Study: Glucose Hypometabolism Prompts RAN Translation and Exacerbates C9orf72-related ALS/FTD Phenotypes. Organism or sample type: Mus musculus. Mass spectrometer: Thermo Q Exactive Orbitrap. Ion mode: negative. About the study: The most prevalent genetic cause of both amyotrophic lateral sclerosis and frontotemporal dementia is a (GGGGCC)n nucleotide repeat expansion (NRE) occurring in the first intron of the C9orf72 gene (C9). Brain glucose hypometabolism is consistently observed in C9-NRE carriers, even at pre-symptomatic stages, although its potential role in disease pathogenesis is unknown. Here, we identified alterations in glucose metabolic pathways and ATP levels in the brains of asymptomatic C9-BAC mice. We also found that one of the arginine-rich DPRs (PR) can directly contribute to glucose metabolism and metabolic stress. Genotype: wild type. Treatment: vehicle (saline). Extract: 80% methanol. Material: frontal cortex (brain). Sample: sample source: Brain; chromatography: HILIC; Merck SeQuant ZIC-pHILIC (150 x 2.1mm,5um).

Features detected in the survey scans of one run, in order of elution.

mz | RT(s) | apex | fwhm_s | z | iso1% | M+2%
175.097 | 337 | 4.5e4 | 18 | - | - | -
283.028 | 337 | 2.2e4 | 31 | - | - | -
131.035 | 339 | 2.6e5 | 26 | 1 | 7 | -
186.113 | 339 | 2.3e4 | 17 | - | - | -
340.924 | 340 | 3.1e4 | 21 | - | - | -
189.077 | 340 | 2.1e4 | 14 | - | - | -
114.936 | 341 | 9.1e4 | 103 | - | - | -
125.900 | 341 | 4.7e4 | 14 | - | - | -
286.973 | 341 | 2.2e4 | 30 | - | - | -
201.124 | 341 | 2.1e4 | 13 | - | - | -
113.049 | 342 | 6.2e4 | 13 | - | - | -
174.023 | 342 | 4.3e4 | 12 | - | - | -
128.030 | 342 | 2.7e4 | 14 | - | - | -
176.038 | 344 | 2.3e5 | 12 | - | - | -
146.028 | 344 | 1.1e5 | 12 | - | - | -
142.996 | 345 | 3.2e4 | 36 | - | - | -
264.145 | 345 | 2.5e4 | 14 | - | - | -
144.066 | 348 | 1.8e5 | 17 | 1 | 7 | -
141.011 | 348 | 2.6e4 | 62 | - | - | -
127.040 | 349 | 1.2e5 | 26 | - | - | -
251.078 | 350 | 3.9e4 | 13 | - | - | -
133.050 | 350 | 3.6e4 | 10 | - | - | -
110.036 | 350 | 3.3e4 | 150 | - | - | -
112.987 | 352 | 2.7e4 | 52 | - | - | -
187.108 | 354 | 5.9e4 | 19 | - | - | -
419.044 | 354 | 3.5e4 | 10 | - | - | -
242.966 | 354 | 2.8e4 | 215 | - | - | -
423.043 | 354 | 2.8e4 | 17 | - | - | -
452.134 | 354 | 2.8e4 | 9 | - | - | -
518.144 | 354 | 2.5e4 | 10 | - | - | -
128.031 | 354 | 2.5e4 | 17 | - | - | -
118.918 | 355 | 3.2e5 | 14 | - | - | -
307.061 | 355 | 2.0e5 | 15 | - | - | -
116.928 | 355 | 9.5e4 | 18 | - | - | -
362.987 | 355 | 5.4e4 | 10 | - | - | -
398.142 | 355 | 4.5e4 | 14 | - | - | -
531.095 | 355 | 3.0e4 | 12 | - | - | -
180.030 | 355 | 2.1e4 | 103 | - | - | -
494.121 | 357 | 1.2e5 | 10 | - | - | -
147.066 | 357 | 1.2e5 | 13 | - | - | -
509.113 | 357 | 9.8e4 | 10 | 1 | 19 | -
243.049 | 357 | 8.0e4 | 14 | - | - | -
347.047 | 357 | 6.4e4 | 17 | - | - | -
360.998 | 357 | 5.1e4 | 10 | - | - | -
243.079 | 357 | 3.4e4 | 13 | - | - | -
269.059 | 357 | 2.8e4 | 17 | - | - | -
525.087 | 357 | 2.3e4 | 10 | - | - | -
244.059 | 358 | 7.8e4 | 14 | - | - | -
341.039 | 358 | 6.2e4 | 15 | - | - | -
119.030 | 358 | 3.4e4 | 45 | - | - | -
128.030 | 358 | 2.9e4 | 23 | - | - | -
301.021 | 358 | 2.5e4 | 14 | - | - | -
443.075 | 358 | 2.2e4 | 14 | - | - | -
119.976 | 358 | 2.1e4 | 13 | - | - | -
168.836 | 359 | 1.8e5 | 14 | - | - | -
200.056 | 359 | 9.3e4 | 15 | - | - | -
326.069 | 359 | 7.0e4 | 15 | 1 | 26 | -
591.116 | 359 | 6.1e4 | 13 | - | - | -
174.829 | 359 | 5.3e4 | 14 | - | - | -
125.900 | 359 | 4.6e4 | 8 | - | - | -
119.039 | 359 | 3.6e4 | 73 | - | - | -
425.013 | 359 | 2.9e4 | 19 | - | - | -
289.067 | 359 | 2.5e4 | 14 | - | - | -
342.987 | 359 | 2.4e4 | 12 | - | - | -
401.051 | 359 | 2.3e4 | 14 | - | - | -
119.000 | 359 | 2.3e4 | 51 | - | - | -
607.090 | 359 | 2.2e4 | 12 | - | - | -
195.906 | 359 | 2.1e4 | 39 | - | - | -
170.833 | 360 | 2.7e5 | 14 | 1 | 6 | 53
407.068 | 360 | 1.5e5 | 18 | 1 | 15 | -
308.062 | 360 | 4.8e4 | 14 | - | - | -
385.086 | 360 | 4.6e4 | 15 | - | - | -
435.089 | 360 | 3.4e4 | 12 | - | - | -
454.150 | 360 | 3.4e4 | 14 | - | - | -
673.120 | 360 | 2.2e4 | 9 | - | - | -
413.168 | 360 | 2.2e4 | 14 | - | - | -
383.076 | 360 | 2.1e4 | 12 | - | - | -
483.054 | 360 | 2.1e4 | 14 | - | - | -
429.050 | 362 | 4.5e4 | 19 | - | - | -
180.033 | 362 | 3.1e4 | 10 | - | - | -
128.040 | 362 | 3.0e4 | 70 | - | - | -
176.035 | 363 | 2.1e4 | 104 | - | - | -
378.061 | 364 | 1.0e5 | 10 | 1 | 14 | -
125.900 | 364 | 4.4e4 | 9 | - | - | -
137.035 | 366 | 2.3e5 | 19 | 1 | 7 | -
267.048 | 366 | 7.4e4 | 13 | - | - | -
195.087 | 366 | 2.8e4 | 13 | - | - | -
303.024 | 366 | 2.7e4 | 14 | - | - | -
245.077 | 367 | 8.6e4 | 13 | - | - | -
397.055 | 367 | 6.4e4 | 10 | - | - | -
138.056 | 367 | 4.8e4 | 17 | - | - | -
483.085 | 367 | 4.6e4 | 8 | - | - | -
305.099 | 367 | 3.9e4 | 12 | - | - | -
141.023 | 367 | 2.4e4 | 19 | - | - | -
231.084 | 367 | 2.4e4 | 13 | - | - | -
190.077 | 367 | 2.1e4 | 10 | - | - | -
191.073 | 368 | 8.1e4 | 10 | - | - | -
401.082 | 368 | 4.8e4 | 9 | - | - | -
145.025 | 368 | 2.4e4 | 17 | - | - | -
379.100 | 369 | 3.0e5 | 11 | 1 | 16 | -
152.986 | 369 | 2.5e5 | 11 | - | - | -
330.043 | 369 | 2.5e4 | 12 | - | - | -
220.009 | 371 | 1.0e5 | 13 | - | - | -
473.032 | 372 | 2.1e4 | 14 | - | - | -
125.900 | 373 | 4.4e4 | 11 | - | - | -
294.048 | 373 | 3.4e4 | 11 | - | - | -
233.008 | 373 | 3.2e4 | 19 | - | - | -
375.054 | 375 | 3.4e5 | 14 | 1 | 13 | -
191.082 | 375 | 2.4e5 | 11 | 1 | 13 | -
171.008 | 375 | 1.3e5 | 15 | - | - | -
309.025 | 375 | 1.1e5 | 11 | - | - | -
217.119 | 375 | 9.5e4 | 14 | - | - | -
533.074 | 375 | 5.4e4 | 11 | - | - | -
391.030 | 375 | 5.0e4 | 11 | - | - | -
173.005 | 375 | 4.4e4 | 15 | - | - | -
451.072 | 375 | 4.0e4 | 8 | - | - | -
346.119 | 375 | 3.8e4 | 14 | - | - | -
239.016 | 375 | 2.6e4 | 19 | - | - | -
232.046 | 375 | 2.1e4 | 72 | - | - | -
279.995 | 375 | 2.1e4 | 11 | - | - | -
136.028 | 376 | 2.7e5 | 14 | 1 | 5 | -
271.069 | 376 | 1.2e5 | 10 | 1 | 11 | -
192.989 | 376 | 6.6e4 | 18 | - | - | -
92.025 | 376 | 2.6e4 | 18 | - | - | -
202.053 | 376 | 2.3e4 | 8 | - | - | -
194.986 | 376 | 2.1e4 | 15 | - | - | -
192.033 | 377 | 1.8e5 | 12 | 1 | 7 | -
135.026 | 377 | 1.3e5 | 9 | - | - | -
135.035 | 377 | 1.1e5 | 11 | - | - | -
457.058 | 377 | 7.1e4 | 17 | - | - | -
134.991 | 377 | 6.2e4 | 17 | - | - | -
397.036 | 377 | 5.6e4 | 14 | - | - | -
276.931 | 377 | 4.9e4 | 31 | - | - | -
451.041 | 377 | 2.7e4 | 11 | - | - | -
359.046 | 377 | 2.1e4 | 17 | - | - | -
369.037 | 377 | 2.1e4 | 9 | - | - | -
135.073 | 378 | 6.5e4 | 12 | - | - | -
135.024 | 378 | 4.0e4 | 15 | - | - | -
375.023 | 378 | 2.8e4 | 21 | - | - | -
251.003 | 378 | 2.3e4 | 13 | - | - | -
198.954 | 378 | 2.2e4 | 42 | - | - | -
169.050 | 378 | 2.1e4 | 123 | - | - | -
122.025 | 380 | 1.3e5 | 25 | - | - | -
218.037 | 380 | 4.3e4 | 19 | - | - | -
258.921 | 380 | 3.4e4 | 31 | - | - | -
309.047 | 380 | 2.7e4 | 17 | - | - | -
299.037 | 381 | 2.4e5 | 22 | 1 | 9 | -
157.013 | 381 | 5.1e4 | 21 | - | - | -
315.011 | 381 | 3.6e4 | 22 | - | - | -
243.027 | 381 | 3.2e4 | 39 | - | - | -
141.021 | 381 | 2.3e4 | 46 | - | - | -
336.993 | 381 | 2.2e4 | 23 | - | - | -
212.002 | 382 | 1.9e5 | 14 | 1 | 7 | -
321.019 | 382 | 1.0e5 | 23 | - | - | -
336.898 | 382 | 2.2e4 | 19 | - | - | -
96.970 | 384 | 2.9e5 | 14 | - | - | -
98.967 | 384 | 9.1e4 | 13 | - | - | -
170.833 | 385 | 1.3e5 | 9 | - | - | -
168.836 | 385 | 8.6e4 | 9 | - | - | -
172.830 | 385 | 6.3e4 | 8 | - | - | -
174.829 | 385 | 2.9e4 | 9 | - | - | -
289.066 | 385 | 2.7e4 | 12 | - | - | -
226.083 | 385 | 2.4e4 | 13 | - | - | -
207.063 | 386 | 6.0e4 | 12 | - | - | -
283.034 | 386 | 2.2e4 | 14 | - | - | -
220.065 | 388 | 6.3e4 | 12 | - | - | -
322.092 | 389 | 2.4e4 | 12 | - | - | -
148.906 | 390 | 7.2e4 | 22 | - | - | -
181.009 | 390 | 7.0e4 | 36 | - | - | -
187.108 | 390 | 5.4e4 | 16 | - | - | -
220.028 | 390 | 4.2e4 | 13 | - | - | -
204.970 | 390 | 3.0e4 | 22 | - | - | -
132.982 | 390 | 2.5e4 | 103 | - | - | -
162.023 | 391 | 1.1e5 | 14 | - | - | -
119.030 | 391 | 3.0e4 | 13 | - | - | -
115.040 | 393 | 3.5e5 | 88 | 1 | 6 | 4
146.908 | 393 | 1.6e5 | 22 | - | - | -
229.048 | 393 | 3.5e4 | 16 | - | - | -
310.052 | 393 | 2.4e4 | 20 | - | - | -
193.071 | 394 | 5.4e4 | 13 | - | - | -
246.981 | 394 | 4.4e4 | 32 | - | - | -
340.924 | 394 | 4.3e4 | 32 | - | - | -
159.030 | 394 | 3.9e4 | 106 | - | - | -
328.077 | 394 | 2.9e4 | 12 | - | - | -
178.880 | 394 | 2.3e4 | 14 | - | - | -
246.074 | 395 | 2.2e5 | 13 | 1 | 12 | -
223.020 | 395 | 1.1e5 | 37 | - | - | -
147.045 | 395 | 1.0e5 | 13 | - | - | -
351.132 | 395 | 4.8e4 | 8 | - | - | -
352.104 | 395 | 3.3e4 | 35 | - | - | -
338.088 | 395 | 3.2e4 | 17 | - | - | -
263.012 | 395 | 2.6e4 | 32 | - | - | -
181.071 | 395 | 2.1e4 | 17 | - | - | -
213.017 | 397 | 6.5e4 | 13 | - | - | -
338.037 | 397 | 4.8e4 | 15 | - | - | -
135.066 | 397 | 4.6e4 | 15 | - | - | -
260.059 | 397 | 3.5e4 | 15 | - | - | -
128.030 | 397 | 2.5e4 | 31 | - | - | -
204.065 | 397 | 2.4e4 | 17 | - | - | -
158.046 | 398 | 9.3e4 | 17 | - | - | -
164.016 | 398 | 2.4e4 | 12 | - | - | -
112.922 | 398 | 2.2e4 | 100 | - | - | -
141.011 | 399 | 2.6e4 | 24 | - | - | -
119.046 | 399 | 2.6e4 | 17 | - | - | -
119.001 | 399 | 2.4e4 | 109 | - | - | -
149.056 | 401 | 8.2e4 | 13 | - | - | -
356.098 | 401 | 3.5e4 | 18 | - | - | -
167.046 | 401 | 3.2e4 | 96 | - | - | -
326.147 | 401 | 2.7e4 | 9 | - | - | -
258.055 | 402 | 1.4e5 | 11 | - | - | -
252.087 | 402 | 3.1e4 | 13 | - | - | -
130.080 | 402 | 2.4e4 | 13 | - | - | -
197.045 | 402 | 2.1e4 | 19 | - | - | -
122.025 | 403 | 1.4e5 | 21 | - | - | -
119.039 | 403 | 3.2e4 | 35 | - | - | -
141.022 | 403 | 2.9e4 | 49 | - | - | -
368.168 | 404 | 2.3e5 | 9 | 1 | 13 | -
158.118 | 404 | 2.0e5 | 13 | 1 | 7 | -
344.132 | 404 | 4.9e4 | 14 | - | - | -
305.023 | 404 | 4.2e4 | 35 | - | - | -
130.081 | 404 | 4.2e4 | 10 | - | - | -
222.077 | 404 | 3.0e4 | 13 | - | - | -
202.108 | 406 | 1.2e5 | 13 | - | - | -
262.129 | 406 | 7.0e4 | 13 | - | - | -
373.195 | 406 | 2.1e4 | 11 | - | - | -
143.057 | 407 | 1.0e5 | 13 | - | - | -
170.833 | 407 | 3.4e4 | 21 | - | - | -
226.075 | 407 | 3.3e4 | 10 | - | - | -
218.139 | 407 | 3.3e4 | 14 | - | - | -
119.030 | 407 | 3.1e4 | 16 | - | - | -
347.143 | 407 | 3.0e4 | 15 | - | - | -
103.004 | 407 | 2.8e4 | 16 | - | - | -
334.184 | 408 | 3.5e5 | 9 | 1 | 10 | -
131.057 | 408 | 2.5e5 | 11 | - | - | -
212.090 | 408 | 1.3e5 | 11 | - | - | -
304.103 | 408 | 2.5e4 | 8 | - | - | -
264.107 | 408 | 2.1e4 | 9 | - | - | -
163.018 | 409 | 4.6e4 | 13 | - | - | -
125.900 | 409 | 3.1e4 | 13 | - | - | -
322.114 | 409 | 2.4e4 | 11 | - | - | -
393.131 | 411 | 1.1e5 | 9 | - | - | -
235.953 | 411 | 6.7e4 | 31 | - | - | -
325.107 | 412 | 3.5e4 | 21 | - | - | -
155.046 | 413 | 2.2e5 | 15 | 1 | 7 | -
362.999 | 413 | 5.9e4 | 9 | - | - | -
336.109 | 413 | 4.0e4 | 8 | - | - | -
271.037 | 413 | 2.3e4 | 6 | - | - | -
194.905 | 414 | 3.4e5 | 54 | - | - | -
363.050 | 414 | 9.7e4 | 11 | - | - | -
471.170 | 414 | 7.4e4 | 11 | - | - | -
175.061 | 414 | 6.9e4 | 35 | - | - | -
215.103 | 414 | 5.0e4 | 11 | - | - | -
191.029 | 414 | 4.5e4 | 14 | - | - | -
143.046 | 414 | 3.9e4 | 16 | - | - | -
296.095 | 414 | 3.2e4 | 12 | - | - | -
111.056 | 414 | 2.1e4 | 11 | - | - | -
381.060 | 416 | 2.0e5 | 10 | 1 | 11 | -
324.039 | 416 | 7.0e4 | 12 | - | - | -
195.906 | 416 | 5.3e4 | 54 | - | - | -
306.029 | 416 | 3.5e4 | 12 | - | - | -
141.012 | 416 | 2.3e4 | 9 | - | - | -
214.015 | 416 | 2.2e4 | 7 | - | - | -
293.121 | 416 | 2.1e4 | 12 | - | - | -
457.114 | 417 | 5.7e4 | 7 | - | - | -
176.093 | 418 | 3.2e5 | 12 | - | - | -
422.200 | 418 | 3.5e4 | 11 | - | - | -
119.030 | 418 | 2.8e4 | 6 | - | - | -
466.154 | 418 | 2.3e4 | 9 | - | - | -
122.025 | 419 | 1.4e5 | 11 | - | - | -
384.152 | 419 | 5.8e4 | 9 | - | - | -
151.007 | 419 | 3.9e4 | 12 | - | - | -
266.955 | 419 | 3.6e4 | 12 | - | - | -
408.144 | 419 | 3.6e4 | 9 | - | - | -
318.028 | 419 | 2.7e4 | 10 | - | - | -
652.232 | 419 | 2.5e4 | 6 | - | - | -
501.181 | 419 | 2.4e4 | 12 | - | - | -
174.954 | 419 | 2.3e4 | 53 | - | - | -
825.216 | 421 | 7.1e4 | 10 | 1 | 47 | -
478.161 | 421 | 3.5e4 | 17 | - | - | -
674.215 | 421 | 2.6e4 | 10 | - | - | -
392.068 | 422 | 1.5e5 | 9 | 1 | 14 | -
803.234 | 422 | 7.6e4 | 9 | 1 | 31 | -
219.101 | 422 | 3.5e4 | 10 | - | - | -
165.055 | 422 | 2.8e4 | 13 | - | - | -
557.135 | 423 | 3.2e5 | 13 | 1 | 22 | -
254.080 | 423 | 2.0e5 | 10 | 1 | 9 | 30
268.070 | 423 | 1.6e5 | 16 | - | - | -
400.054 | 423 | 1.0e5 | 12 | - | - | -
409.146 | 423 | 1.0e5 | 11 | - | - | -
379.056 | 423 | 9.7e4 | 9 | - | - | -
847.198 | 423 | 8.8e4 | 9 | - | - | -
330.085 | 423 | 8.8e4 | 9 | - | - | -
639.140 | 423 | 7.7e4 | 15 | 1 | 28 | -
543.139 | 423 | 5.8e4 | 15 | - | - | -
508.165 | 423 | 4.3e4 | 9 | - | - | -
445.199 | 423 | 4.3e4 | 9 | - | - | -
573.109 | 423 | 3.8e4 | 12 | - | - | -
721.142 | 423 | 3.4e4 | 12 | - | - | -
202.072 | 423 | 2.5e4 | 70 | - | - | -
754.264 | 423 | 2.3e4 | 5 | - | - | -
571.130 | 423 | 2.1e4 | 6 | - | - | -
133.050 | 424 | 1.1e5 | 11 | - | - | -
267.061 | 424 | 8.6e4 | 17 | - | - | -
114.936 | 424 | 6.8e4 | 6 | - | - | -
146.082 | 424 | 6.7e4 | 12 | - | - | -
300.106 | 424 | 5.2e4 | 12 | - | - | -
157.006 | 424 | 2.5e4 | 102 | - | - | -
279.095 | 424 | 2.4e4 | 13 | - | - | -
399.058 | 424 | 2.4e4 | 10 | - | - | -
330.069 | 425 | 3.2e5 | 16 | 1 | 12 | -
322.077 | 425 | 2.6e5 | 13 | 1 | 11 | -
180.033 | 425 | 1.5e5 | 18 | - | - | -
667.219 | 425 | 1.0e5 | 7 | 1 | 19 | -
494.169 | 425 | 8.0e4 | 11 | 1 | 23 | -
321.080 | 425 | 7.9e4 | 13 | - | - | -
125.900 | 425 | 5.2e4 | 18 | - | - | -
181.050 | 425 | 4.7e4 | 13 | - | - | -
579.118 | 425 | 3.5e4 | 10 | - | - | -
293.997 | 425 | 3.1e4 | 25 | - | - | -
689.201 | 425 | 2.7e4 | 6 | - | - | -
267.097 | 425 | 2.7e4 | 10 | - | - | -
409.085 | 425 | 2.4e4 | 12 | - | - | -
493.173 | 425 | 2.4e4 | 9 | - | - | -
170.082 | 425 | 2.3e4 | 68 | - | - | -
459.100 | 425 | 2.2e4 | 7 | - | - | -
447.053 | 425 | 2.1e4 | 20 | - | - | -
138.031 | 425 | 2.1e4 | 71 | - | - | -
192.911 | 425 | 2.0e4 | 22 | - | - | -
350.168 | 427 | 3.1e5 | 9 | 1 | 13 | -
431.079 | 427 | 1.2e5 | 22 | 1 | 19 | -
303.002 | 427 | 8.7e4 | 12 | - | - | -
124.004 | 427 | 8.0e4 | 34 | - | - | -
281.114 | 427 | 5.1e4 | 15 | - | - | -
441.089 | 427 | 5.0e4 | 17 | - | - | -
284.992 | 427 | 4.2e4 | 12 | - | - | -
425.062 | 427 | 4.0e4 | 18 | - | - | -
467.085 | 427 | 3.9e4 | 12 | - | - | -
184.061 | 427 | 3.6e4 | 124 | - | - | -
449.024 | 427 | 3.2e4 | 21 | - | - | -
481.141 | 427 | 2.9e4 | 11 | - | - | -
513.082 | 427 | 2.8e4 | 10 | - | - | -
418.116 | 427 | 2.5e4 | 11 | - | - | -
460.204 | 427 | 2.3e4 | 7 | - | - | -
371.058 | 427 | 2.3e4 | 18 | - | - | -
130.126 | 427 | 2.2e4 | 9 | - | - | -
243.134 | 427 | 2.2e4 | 6 | - | - | -
351.055 | 427 | 2.2e4 | 9 | - | - | -
170.997 | 428 | 1.6e5 | 69 | - | - | -
289.055 | 428 | 5.0e4 | 12 | - | - | -
304.137 | 428 | 3.2e4 | 9 | - | - | -
227.092 | 428 | 2.8e4 | 21 | - | - | -
325.032 | 428 | 2.6e4 | 17 | - | - | -
130.083 | 428 | 2.5e4 | 7 | - | - | -
503.123 | 428 | 2.5e4 | 10 | - | - | -
116.928 | 429 | 2.3e5 | 22 | - | - | -
194.053 | 429 | 1.1e5 | 11 | - | - | -
144.030 | 429 | 1.0e5 | 20 | - | - | -
425.112 | 429 | 7.2e4 | 11 | - | - | -
139.007 | 429 | 7.1e4 | 16 | - | - | -
137.986 | 429 | 6.1e4 | 73 | - | - | -
365.050 | 429 | 6.1e4 | 18 | - | - | -
262.152 | 429 | 3.8e4 | 10 | - | - | -
244.099 | 429 | 3.6e4 | 15 | - | - | -
421.120 | 429 | 3.5e4 | 10 | - | - | -
130.082 | 429 | 3.5e4 | 11 | - | - | -
117.929 | 429 | 3.0e4 | 18 | - | - | -
185.045 | 429 | 2.8e4 | 59 | - | - | -
172.061 | 429 | 2.6e4 | 146 | - | - | -
168.041 | 429 | 2.1e4 | 10 | - | - | -
192.075 | 430 | 1.6e5 | 11 | - | - | -
169.031 | 430 | 1.5e5 | 9 | - | - | -
294.993 | 430 | 1.2e5 | 25 | - | - | -
221.030 | 430 | 6.7e4 | 12 | - | - | -
188.056 | 430 | 4.8e4 | 12 | - | - | -
124.007 | 430 | 4.3e4 | 17 | - | - | -
148.073 | 430 | 4.2e4 | 11 | - | - | -
128.040 | 430 | 3.6e4 | 51 | - | - | -
171.077 | 430 | 2.8e4 | 87 | - | - | -
301.163 | 430 | 2.5e4 | 9 | - | - | -
177.063 | 430 | 2.4e4 | 9 | - | - | -
227.201 | 430 | 2.1e4 | 23 | - | - | -
189.040 | 430 | 2.1e4 | 51 | - | - | -
134.865 | 430 | 2.0e4 | 7 | - | - | -
203.103 | 432 | 1.3e5 | 9 | - | - | -
201.088 | 432 | 1.3e5 | 9 | - | - | -
728.151 | 432 | 5.5e4 | 11 | - | - | -
253.019 | 432 | 4.3e4 | 10 | - | - | -
326.081 | 432 | 3.6e4 | 9 | - | - | -
132.054 | 432 | 3.6e4 | 15 | - | - | -
263.122 | 432 | 3.1e4 | 10 | - | - | -
321.046 | 432 | 3.0e4 | 13 | - | - | -
193.057 | 432 | 2.7e4 | 7 | - | - | -
235.031 | 432 | 2.5e4 | 12 | - | - | -
330.997 | 432 | 2.5e4 | 14 | - | - | -
223.058 | 432 | 2.5e4 | 6 | - | - | -
157.062 | 432 | 2.4e4 | 111 | - | - | -
258.921 | 432 | 2.3e4 | 35 | - | - | -
128.074 | 432 | 2.0e4 | 37 | - | - | -
161.009 | 433 | 9.5e4 | 37 | - | - | -
191.071 | 433 | 6.1e4 | 11 | - | - | -
